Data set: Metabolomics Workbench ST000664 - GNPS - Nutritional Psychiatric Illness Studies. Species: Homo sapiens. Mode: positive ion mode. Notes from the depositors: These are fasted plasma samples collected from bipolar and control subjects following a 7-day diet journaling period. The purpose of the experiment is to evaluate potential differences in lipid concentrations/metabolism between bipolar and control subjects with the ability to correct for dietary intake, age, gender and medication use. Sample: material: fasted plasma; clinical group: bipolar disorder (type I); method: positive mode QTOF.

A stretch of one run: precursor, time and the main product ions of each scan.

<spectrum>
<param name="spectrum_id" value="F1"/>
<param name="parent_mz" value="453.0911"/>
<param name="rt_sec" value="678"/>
<mzs>195.0336 217.0195 259.0659 453.0930</mzs>
<intensities>0.03 0.29 1.00 0.28</intensities>
</spectrum>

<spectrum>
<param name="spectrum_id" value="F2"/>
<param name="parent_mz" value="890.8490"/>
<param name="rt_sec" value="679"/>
<mzs>575.5035 589.5549 591.5675 593.5848 603.5342 605.5439 617.5875 619.5975 645.6194 873.8297</mzs>
<intensities>0.15 0.18 1.00 0.72 0.22 0.04 0.68 0.14 0.16 0.17</intensities>
</spectrum>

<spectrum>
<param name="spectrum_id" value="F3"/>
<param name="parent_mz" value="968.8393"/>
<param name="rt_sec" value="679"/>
<mzs>599.4952 601.5188 603.5352 669.6144 671.6221 673.6435 695.5928 695.6424 697.6227 951.8741</mzs>
<intensities>0.06 0.09 0.03 0.53 1.00 0.03 0.03 0.03 0.03 0.26</intensities>
</spectrum>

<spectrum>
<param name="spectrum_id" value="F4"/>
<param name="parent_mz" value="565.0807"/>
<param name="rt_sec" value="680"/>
<mzs>116.9693 195.0363 268.9509 310.9964 329.0059 353.0444 371.0545 565.0803</mzs>
<intensities>0.02 0.26 0.02 0.05 0.12 0.03 1.00 0.11</intensities>
</spectrum>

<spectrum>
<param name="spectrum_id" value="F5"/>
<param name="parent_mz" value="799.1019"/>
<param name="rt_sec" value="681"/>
<mzs>217.0177 393.0376 411.0466 587.0607 605.0765 799.1033</mzs>
<intensities>0.65 0.03 1.00 0.04 0.25 0.16</intensities>
</spectrum>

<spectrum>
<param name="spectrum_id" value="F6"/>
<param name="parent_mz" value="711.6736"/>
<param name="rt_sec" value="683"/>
<mzs>59.0628 59.0732 195.0364 369.3407 369.3672 455.3480 711.6756</mzs>
<intensities>0.47 0.07 0.03 0.13 0.09 0.02 1.00</intensities>
</spectrum>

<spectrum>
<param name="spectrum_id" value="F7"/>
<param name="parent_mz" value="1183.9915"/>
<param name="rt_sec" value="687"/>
<mzs>429.3707 430.3759 445.3674 503.4172 1183.9960</mzs>
<intensities>0.76 0.02 0.24 0.02 1.00</intensities>
</spectrum>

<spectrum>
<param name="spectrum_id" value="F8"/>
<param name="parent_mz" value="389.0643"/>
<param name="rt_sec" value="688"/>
<mzs>116.9685 134.9787 195.0363 371.0546 389.0662</mzs>
<intensities>0.28 0.04 1.00 0.21 0.06</intensities>
</spectrum>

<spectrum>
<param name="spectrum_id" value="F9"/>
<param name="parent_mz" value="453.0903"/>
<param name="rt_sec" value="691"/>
<mzs>217.0187 259.0640 453.0920</mzs>
<intensities>0.28 1.00 0.24</intensities>
</spectrum>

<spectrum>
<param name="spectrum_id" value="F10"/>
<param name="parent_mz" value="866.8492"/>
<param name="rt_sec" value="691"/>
<mzs>551.5057 565.5507 579.5314 593.5861 593.6328 621.6066 621.6302 849.7929 849.8305 866.8370</mzs>
<intensities>0.07 0.44 0.16 1.00 0.04 0.09 0.04 0.03 0.13 0.76</intensities>
</spectrum>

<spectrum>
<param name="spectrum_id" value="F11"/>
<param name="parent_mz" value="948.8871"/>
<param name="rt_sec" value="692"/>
<mzs>369.3497 563.4968 577.5195 649.6002 651.6006 663.6262 675.6291 677.6464 703.6572 948.8809</mzs>
<intensities>0.04 0.02 0.04 0.24 0.11 0.03 0.13 0.07 0.02 1.00</intensities>
</spectrum>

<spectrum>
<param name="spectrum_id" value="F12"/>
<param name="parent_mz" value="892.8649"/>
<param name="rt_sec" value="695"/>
<mzs>577.5167 591.5604 593.5838 605.5482 619.5994 621.6155 647.6317 827.6596 857.7050 875.8309</mzs>
<intensities>0.11 0.23 0.78 0.11 1.00 0.22 0.22 0.15 0.20 0.18</intensities>
</spectrum>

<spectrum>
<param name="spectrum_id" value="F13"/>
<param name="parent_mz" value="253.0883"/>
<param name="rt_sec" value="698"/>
<mzs>59.0632 88.9378 114.9531 116.9686 134.9788 152.9890 195.0367 253.0905</mzs>
<intensities>0.42 0.03 0.03 0.75 0.06 0.03 1.00 0.11</intensities>
</spectrum>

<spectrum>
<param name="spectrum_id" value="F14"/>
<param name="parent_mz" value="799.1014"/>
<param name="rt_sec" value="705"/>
<mzs>217.0179 393.0347 411.0459 587.0605 605.0714 799.1022</mzs>
<intensities>0.61 0.03 1.00 0.04 0.35 0.17</intensities>
</spectrum>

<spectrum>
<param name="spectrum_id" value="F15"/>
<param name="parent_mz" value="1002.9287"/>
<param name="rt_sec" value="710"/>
<mzs>575.5045 577.5169 603.5327 701.6454 703.6586 705.6730 729.6707 731.6866 808.5750 1002.9351</mzs>
<intensities>0.01 0.02 0.12 0.04 0.24 0.05 0.05 0.02 0.01 1.00</intensities>
</spectrum>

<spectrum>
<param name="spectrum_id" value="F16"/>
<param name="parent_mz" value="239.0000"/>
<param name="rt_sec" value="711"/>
<mzs>59.0508 80.9487 105.0335 116.9685 117.9724 163.0752 180.9780 196.0394 197.0409 239.0009</mzs>
<intensities>0.05 0.07 0.17 0.59 0.21 0.33 0.08 0.25 0.54 1.00</intensities>
</spectrum>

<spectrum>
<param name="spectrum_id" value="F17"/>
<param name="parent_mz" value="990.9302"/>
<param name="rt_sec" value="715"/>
<mzs>577.5186 603.0289 605.5496 633.5816 661.6073 689.6427 691.6577 717.6747 797.0568 990.9384</mzs>
<intensities>0.09 0.03 0.17 0.01 0.01 0.19 0.24 0.13 0.02 1.00</intensities>
</spectrum>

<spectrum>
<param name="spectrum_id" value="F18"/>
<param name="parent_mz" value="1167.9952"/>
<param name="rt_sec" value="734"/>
<mzs>429.3708 430.3816 445.3672 503.4209 1167.9984</mzs>
<intensities>1.00 0.02 0.32 0.04 0.75</intensities>
</spectrum>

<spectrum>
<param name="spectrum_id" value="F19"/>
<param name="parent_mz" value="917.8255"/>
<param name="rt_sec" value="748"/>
<mzs>59.0622 612.8867 613.8972 723.6081 822.4540 832.5905 835.5897 835.6710 882.5685 917.8185</mzs>
<intensities>0.05 0.01 0.02 0.02 0.02 0.05 0.01 0.01 0.01 1.00</intensities>
</spectrum>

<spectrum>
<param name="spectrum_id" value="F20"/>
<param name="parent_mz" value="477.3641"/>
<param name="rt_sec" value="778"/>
<mzs>59.0624 195.0343 217.0190 223.0268 365.1040 372.9446 416.9821 417.0555 460.2815 477.3678</mzs>
<intensities>0.37 0.33 0.20 0.15 0.13 0.17 0.14 0.37 0.20 1.00</intensities>
</spectrum>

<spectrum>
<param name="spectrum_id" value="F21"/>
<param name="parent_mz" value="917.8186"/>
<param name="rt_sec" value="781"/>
<mzs>59.0630 618.5604 822.4689 832.5703 834.4984 835.6696 852.5211 857.5393 857.8699 917.8204</mzs>
<intensities>0.06 0.03 0.05 0.07 0.03 0.03 0.03 0.05 0.03 1.00</intensities>
</spectrum>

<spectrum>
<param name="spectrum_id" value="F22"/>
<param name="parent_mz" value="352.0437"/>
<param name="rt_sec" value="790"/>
<mzs>146.8730 148.8893 195.0351 232.9829 250.9933 292.0166 293.0044 311.0151 335.2896 352.0410</mzs>
<intensities>0.15 0.26 0.07 1.00 0.20 0.06 0.63 0.05 0.04 0.15</intensities>
</spectrum>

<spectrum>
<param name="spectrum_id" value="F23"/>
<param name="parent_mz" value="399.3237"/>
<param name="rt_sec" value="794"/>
<mzs>59.0632 173.0960 217.0179 256.9643 299.1615 338.9665 339.1555 356.9817 381.3154 399.3255</mzs>
<intensities>0.08 0.06 0.32 0.41 0.09 1.00 0.07 0.07 0.23 0.90</intensities>
</spectrum>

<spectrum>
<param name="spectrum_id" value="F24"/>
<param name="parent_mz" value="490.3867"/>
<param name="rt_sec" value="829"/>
<mzs>100.1127 116.9690 195.0352 196.0403 237.0826 238.0857 296.1443 432.1148 455.3321 490.3864</mzs>
<intensities>0.52 0.10 0.40 0.22 0.47 0.47 0.11 0.08 0.09 1.00</intensities>
</spectrum>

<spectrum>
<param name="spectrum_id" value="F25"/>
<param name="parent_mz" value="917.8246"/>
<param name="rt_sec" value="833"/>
<mzs>59.0631 613.8859 818.9054 832.5362 832.5739 835.6358 852.5505 857.4620 868.9020 917.8183</mzs>
<intensities>0.07 0.03 0.02 0.02 0.03 0.03 0.03 0.02 0.02 1.00</intensities>
</spectrum>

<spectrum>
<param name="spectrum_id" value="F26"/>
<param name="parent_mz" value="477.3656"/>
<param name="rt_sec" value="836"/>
<mzs>59.0633 195.0355 217.0189 223.0289 283.2198 314.9869 416.9906 417.0346 417.0562 477.3623</mzs>
<intensities>0.32 0.23 0.19 0.10 0.10 0.12 0.15 0.11 0.41 1.00</intensities>
</spectrum>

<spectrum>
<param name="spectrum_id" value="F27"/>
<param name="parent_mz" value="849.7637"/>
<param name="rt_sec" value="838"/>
<mzs>549.4819 550.4949 552.5079 575.5020 576.5043 577.5165 578.5168 578.5468 832.5840 849.7676</mzs>
<intensities>0.07 0.12 0.07 0.09 0.22 0.04 0.08 0.03 0.02 1.00</intensities>
</spectrum>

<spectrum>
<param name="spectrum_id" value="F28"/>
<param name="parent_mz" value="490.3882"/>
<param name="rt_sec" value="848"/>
<mzs>100.1133 195.0352 196.0383 217.0191 237.0826 238.0870 296.1386 427.0112 432.1109 490.3900</mzs>
<intensities>0.65 0.46 0.24 0.13 0.75 0.86 0.23 0.16 0.13 1.00</intensities>
</spectrum>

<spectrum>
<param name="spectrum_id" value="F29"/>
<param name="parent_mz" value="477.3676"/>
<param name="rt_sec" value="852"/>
<mzs>59.0629 195.0379 217.0180 269.0348 283.2261 372.9442 416.9566 416.9888 417.0499 433.0396</mzs>
<intensities>0.64 0.57 0.31 0.45 0.41 0.36 0.36 0.43 1.00 0.31</intensities>
</spectrum>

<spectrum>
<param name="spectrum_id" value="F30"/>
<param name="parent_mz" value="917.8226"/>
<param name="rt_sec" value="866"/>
<mzs>59.0628 612.9016 613.8708 613.8873 822.4554 832.5453 832.5718 852.5156 857.5388 917.8217</mzs>
<intensities>0.06 0.01 0.01 0.01 0.01 0.01 0.03 0.01 0.02 1.00</intensities>
</spectrum>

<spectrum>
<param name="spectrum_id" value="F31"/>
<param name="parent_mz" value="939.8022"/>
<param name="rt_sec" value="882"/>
<mzs>59.0623 745.5433 745.6088 745.6608 879.5389 939.8124</mzs>
<intensities>0.03 0.01 0.03 0.04 0.04 1.00</intensities>
</spectrum>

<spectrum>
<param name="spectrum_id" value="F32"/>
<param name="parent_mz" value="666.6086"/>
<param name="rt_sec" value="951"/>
<mzs>147.1171 161.1343 175.1453 369.3515 631.5559</mzs>
<intensities>0.03 0.03 0.03 1.00 0.03</intensities>
</spectrum>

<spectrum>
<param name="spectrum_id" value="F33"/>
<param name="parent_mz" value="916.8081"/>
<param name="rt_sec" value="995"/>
<mzs>59.0623 722.4993 722.5113 821.4525 821.4872 839.4766 856.8130 881.5380 881.5799 916.8165</mzs>
<intensities>0.06 0.02 0.02 0.04 0.04 0.03 0.02 0.01 0.01 1.00</intensities>
</spectrum>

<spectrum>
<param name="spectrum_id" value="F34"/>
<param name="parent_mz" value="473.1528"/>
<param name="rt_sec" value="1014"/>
<mzs>116.9686 134.9794 195.0364 237.0833 279.0943 308.9572 352.9397 390.9688 412.9613 473.1569</mzs>
<intensities>0.18 0.03 0.84 1.00 0.11 0.03 0.02 0.09 0.06 0.25</intensities>
</spectrum>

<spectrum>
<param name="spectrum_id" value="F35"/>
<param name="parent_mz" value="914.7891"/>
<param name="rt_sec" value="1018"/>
<mzs>59.0622 195.0340 698.8564 720.4606 810.8896 835.5391 854.4762 854.8434 896.8121 914.7960</mzs>
<intensities>0.02 0.02 0.02 0.03 0.04 0.02 0.02 0.02 0.02 1.00</intensities>
</spectrum>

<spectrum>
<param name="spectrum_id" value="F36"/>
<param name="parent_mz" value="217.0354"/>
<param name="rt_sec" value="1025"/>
<mzs>54.9879 71.9536 97.9918 98.9760 157.0184 158.0124 176.0231</mzs>
<intensities>0.05 0.04 0.04 1.00 0.09 0.90 0.04</intensities>
</spectrum>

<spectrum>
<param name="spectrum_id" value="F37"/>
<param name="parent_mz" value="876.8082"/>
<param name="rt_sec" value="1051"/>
<mzs>575.4958 576.5015 577.5184 578.5378 579.5378 602.5188 603.5314 816.5460 816.8519 859.8008</mzs>
<intensities>0.06 0.03 1.00 0.02 0.07 0.05 0.64 0.02 0.02 0.03</intensities>
</spectrum>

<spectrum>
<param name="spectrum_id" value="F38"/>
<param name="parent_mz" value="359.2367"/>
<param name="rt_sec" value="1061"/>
<mzs>217.0178 238.9993 240.9875 256.9641 257.9697 298.9536 299.0116 341.3029 342.0960 359.2416</mzs>
<intensities>0.11 0.19 0.04 0.07 0.08 0.12 0.18 0.05 0.21 1.00</intensities>
</spectrum>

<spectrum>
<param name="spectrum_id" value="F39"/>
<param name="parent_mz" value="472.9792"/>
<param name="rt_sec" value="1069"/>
<mzs>116.9677 195.0347 237.0849 279.0934 314.9743 352.9466 353.0038 390.9678 412.9659 472.9778</mzs>
<intensities>0.20 1.00 0.46 0.58 0.08 0.09 0.13 0.40 0.37 0.44</intensities>
</spectrum>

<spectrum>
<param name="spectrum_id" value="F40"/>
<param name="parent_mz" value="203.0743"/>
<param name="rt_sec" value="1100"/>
<mzs>82.9983 101.0090 102.9700 111.0034 119.0179 143.0191 143.0548 161.0414 161.0666 186.1247</mzs>
<intensities>0.96 1.00 0.08 0.13 0.08 0.24 0.93 0.07 0.24 0.08</intensities>
</spectrum>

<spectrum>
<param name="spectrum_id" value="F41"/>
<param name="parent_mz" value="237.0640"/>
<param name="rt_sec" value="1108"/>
<mzs>88.9378 98.9761 114.9523 116.9683 134.9782 152.9886 158.9964 159.0322 195.0358 219.0527</mzs>
<intensities>0.07 0.28 0.05 1.00 0.11 0.03 0.13 0.08 0.94 0.03</intensities>
</spectrum>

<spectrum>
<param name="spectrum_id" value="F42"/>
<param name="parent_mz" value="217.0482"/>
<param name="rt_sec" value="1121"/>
<mzs>54.9880 71.9532 97.9923 98.9762 114.9183 155.0681 157.0179 158.0122 173.0823 176.0191</mzs>
<intensities>0.06 0.05 0.03 1.00 0.06 0.03 0.25 0.55 0.02 0.03</intensities>
</spectrum>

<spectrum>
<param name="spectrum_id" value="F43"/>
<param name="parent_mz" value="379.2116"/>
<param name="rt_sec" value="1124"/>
<mzs>154.9324 172.9441 196.9442 214.9540 232.9669 256.9651 256.9986 258.9621 275.0125 319.0016</mzs>
<intensities>0.11 0.07 0.10 1.00 0.08 0.23 0.12 0.35 0.07 0.06</intensities>
</spectrum>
